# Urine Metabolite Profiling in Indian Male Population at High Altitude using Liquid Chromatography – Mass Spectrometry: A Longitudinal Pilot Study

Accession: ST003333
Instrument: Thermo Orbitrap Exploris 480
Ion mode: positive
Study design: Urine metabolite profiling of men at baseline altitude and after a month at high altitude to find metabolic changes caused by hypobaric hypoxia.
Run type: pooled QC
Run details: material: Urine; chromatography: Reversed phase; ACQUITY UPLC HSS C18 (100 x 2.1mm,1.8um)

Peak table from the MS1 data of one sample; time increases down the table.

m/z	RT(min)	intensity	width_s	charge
298.115	1.25	3.4e6	5	-
306.155	1.25	3.3e6	9	-
398.111	1.25	3.3e6	5	-
387.140	1.25	3.0e6	5	-
261.181	1.25	2.9e6	5	-
111.055	1.25	2.7e6	38	-
317.146	1.25	2.5e6	10	-
199.083	1.27	9.1e6	6	-
171.088	1.27	8.2e6	5	-
116.107	1.27	7.8e6	5	-
143.082	1.27	6.7e6	8	-
125.071	1.27	5.6e6	12	-
132.102	1.27	5.3e6	4	-
230.114	1.27	5.1e6	6	-
242.066	1.27	2.9e6	9	-
101.060	1.29	1.4e7	6	-
200.103	1.29	1.2e7	6	-
161.105	1.29	8.5e6	6	-
225.087	1.29	7.6e6	5	-
263.110	1.29	7.3e6	5	-
241.128	1.29	6.7e6	5	-
268.104	1.29	3.3e6	6	-
112.087	1.29	3.1e6	6	-
122.027	1.29	3.0e6	8	-
344.134	1.29	3.0e6	6	-
750.302	1.29	2.9e6	4	-
617.241	1.29	2.7e6	7	1
223.021	1.30	2.3e7	6	1
123.044	1.30	1.7e7	4	-
146.081	1.30	1.5e7	26	-
256.093	1.30	1.4e7	12	1
422.203	1.30	1.1e7	4	-
374.131	1.30	5.9e6	5	-
195.026	1.30	4.3e6	6	-
370.172	1.30	4.3e6	7	-
105.037	1.30	3.5e6	7	-
184.108	1.30	2.8e6	5	-
273.145	1.30	2.7e6	10	-
147.044	1.32	2.2e7	5	1
119.049	1.32	1.3e7	5	-
